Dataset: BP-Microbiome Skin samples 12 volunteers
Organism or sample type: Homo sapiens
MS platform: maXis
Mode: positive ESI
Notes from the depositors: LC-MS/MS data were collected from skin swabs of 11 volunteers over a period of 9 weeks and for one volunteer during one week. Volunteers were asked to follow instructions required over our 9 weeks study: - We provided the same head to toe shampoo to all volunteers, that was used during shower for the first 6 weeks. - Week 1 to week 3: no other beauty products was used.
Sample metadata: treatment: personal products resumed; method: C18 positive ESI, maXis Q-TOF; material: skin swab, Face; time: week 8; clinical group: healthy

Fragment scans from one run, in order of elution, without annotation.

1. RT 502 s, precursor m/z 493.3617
peaks = [(115.110, 63), (117.092, 68), (173.154, 100), (185.131, 46), (214.157, 43), (216.924, 42), (231.197, 68), (233.188, 43), (449.387, 62), (450.388, 54)]

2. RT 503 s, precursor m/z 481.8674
peaks = [(89.058, 60), (117.093, 69), (134.100, 54), (149.024, 100), (173.155, 87), (193.121, 57), (267.147, 53), (287.180, 55), (290.735, 58), (383.329, 82)]

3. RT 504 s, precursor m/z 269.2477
peaks = [(97.101, 32), (109.100, 65), (121.102, 42), (135.119, 33), (139.146, 28), (195.209, 35), (205.191, 51), (229.859, 27), (237.220, 37), (269.250, 100)]

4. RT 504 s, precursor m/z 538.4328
peaks = [(120.992, 52), (187.145, 46), (197.081, 44), (207.018, 43), (237.220, 43), (289.279, 46), (310.849, 52), (521.434, 48), (528.873, 46), (538.432, 100)]

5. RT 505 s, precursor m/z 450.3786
peaks = [(89.059, 45), (123.114, 45), (147.106, 50), (149.058, 83), (150.062, 67), (158.103, 52), (263.230, 47), (405.353, 68), (406.368, 83), (450.381, 100)]

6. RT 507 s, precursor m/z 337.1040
peaks = [(149.133, 36), (151.098, 29), (162.906, 37), (266.143, 33), (278.822, 26), (297.018, 43), (297.282, 36), (303.314, 27), (335.256, 45), (337.108, 100)]

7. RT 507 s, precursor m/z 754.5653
peaks = [(183.101, 27), (184.889, 28), (243.159, 89), (269.720, 31), (312.217, 31), (338.126, 28), (341.171, 34), (579.332, 28), (752.077, 44), (754.560, 100)]

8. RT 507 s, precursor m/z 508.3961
peaks = [(87.046, 100), (205.102, 63), (205.194, 67), (272.810, 79), (294.277, 66), (311.256, 74), (379.278, 66), (381.327, 63), (448.334, 74), (502.849, 65)]

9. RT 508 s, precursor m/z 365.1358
peaks = [(151.101, 57), (158.967, 49), (197.021, 41), (198.229, 35), (228.881, 29), (281.261, 31), (309.152, 36), (347.305, 54), (363.289, 40), (365.136, 100)]

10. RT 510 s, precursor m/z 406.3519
peaks = [(151.097, 68), (172.132, 67), (172.150, 100), (242.847, 80), (267.170, 67), (267.973, 60), (326.297, 59), (361.333, 59), (389.329, 97), (391.306, 66)]

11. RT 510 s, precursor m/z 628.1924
peaks = [(113.136, 87), (209.163, 79), (266.017, 66), (355.064, 69), (371.095, 100), (419.293, 84), (467.373, 71), (517.338, 98), (579.280, 65), (609.482, 62)]

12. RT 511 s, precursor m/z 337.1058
peaks = [(151.096, 100), (198.873, 70), (232.137, 97), (235.027, 92), (235.207, 65), (273.188, 95), (291.267, 70), (314.057, 65), (318.250, 73), (335.307, 64)]

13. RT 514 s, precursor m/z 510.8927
peaks = [(97.068, 40), (101.097, 63), (115.111, 100), (173.154, 70), (174.162, 43), (175.134, 38), (183.204, 36), (249.233, 38), (441.349, 39), (509.351, 74)]

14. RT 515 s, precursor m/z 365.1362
peaks = [(80.955, 32), (90.976, 34), (152.102, 22), (209.090, 29), (221.918, 33), (226.951, 22), (296.868, 22), (346.938, 24), (347.290, 29), (365.137, 100)]

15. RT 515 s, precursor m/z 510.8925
peaks = [(117.092, 97), (131.080, 41), (137.100, 43), (173.152, 65), (233.007, 45), (234.186, 43), (243.178, 100), (350.840, 38), (455.306, 50), (509.344, 57)]

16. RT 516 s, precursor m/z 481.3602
peaks = [(143.111, 31), (177.131, 34), (181.124, 31), (185.891, 39), (243.942, 32), (273.175, 38), (347.338, 35), (416.282, 32), (464.425, 53), (481.357, 100)]

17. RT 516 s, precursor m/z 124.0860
peaks = [(123.087, 52), (123.965, 25), (124.035, 40), (124.086, 100)]

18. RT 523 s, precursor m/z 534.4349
peaks = [(117.093, 19), (243.159, 100), (244.169, 24), (248.211, 21), (303.182, 23), (306.195, 20), (307.034, 23), (321.279, 20), (517.403, 22), (534.441, 40)]

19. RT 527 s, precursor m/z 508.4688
peaks = [(151.072, 42), (190.903, 42), (252.267, 50), (301.990, 38), (319.303, 40), (337.819, 38), (371.170, 40), (383.344, 40), (396.031, 39), (508.464, 100)]

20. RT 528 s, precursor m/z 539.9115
peaks = [(117.091, 100), (143.107, 58), (173.152, 77), (175.134, 60), (283.168, 59), (290.731, 64), (327.246, 58), (349.260, 60), (366.311, 62), (523.419, 71)]

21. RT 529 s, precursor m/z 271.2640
peaks = [(79.066, 10), (103.074, 100), (158.153, 60), (214.053, 70), (243.234, 81), (261.244, 65), (262.245, 63)]

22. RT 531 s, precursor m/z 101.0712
peaks = [(101.072, 100)]

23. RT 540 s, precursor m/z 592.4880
peaks = [(95.086, 42), (97.101, 51), (130.162, 50), (184.890, 44), (201.105, 53), (255.244, 49), (311.314, 55), (367.248, 43), (551.450, 46), (592.482, 100)]

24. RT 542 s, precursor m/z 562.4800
peaks = [(82.943, 34), (87.050, 36), (100.090, 30), (158.967, 31), (187.118, 32), (208.910, 29), (226.946, 32), (250.194, 31), (560.526, 29), (562.473, 100)]

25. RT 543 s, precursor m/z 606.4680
peaks = [(117.090, 100), (144.076, 44), (173.152, 43), (231.194, 50), (270.215, 45), (272.194, 41), (327.751, 45), (359.258, 69), (563.386, 48), (597.955, 45)]

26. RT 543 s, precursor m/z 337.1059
peaks = [(92.037, 20), (121.100, 27), (133.086, 19), (151.094, 24), (152.097, 20), (158.974, 19), (200.948, 19), (224.910, 22), (319.268, 25), (337.107, 100)]

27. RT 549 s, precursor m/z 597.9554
peaks = [(115.110, 57), (117.094, 48), (173.154, 100), (232.187, 26), (233.172, 54), (235.182, 30), (241.199, 29), (243.174, 28), (265.185, 26), (480.400, 28)]

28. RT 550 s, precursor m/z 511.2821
peaks = [(99.046, 15), (101.061, 17), (142.939, 100), (160.948, 15), (171.062, 14), (190.903, 15), (211.125, 18), (226.952, 14), (353.935, 16), (511.285, 37)]

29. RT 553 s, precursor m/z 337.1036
peaks = [(80.948, 42), (133.089, 41), (179.097, 32), (226.945, 27), (269.860, 36), (291.263, 28), (297.060, 31), (318.178, 39), (320.260, 29), (337.106, 100)]

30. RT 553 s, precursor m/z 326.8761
peaks = [(120.988, 28), (158.964, 100), (160.104, 33), (190.903, 24), (263.888, 36), (280.854, 30), (287.874, 41), (287.911, 42), (309.209, 37), (325.263, 45)]
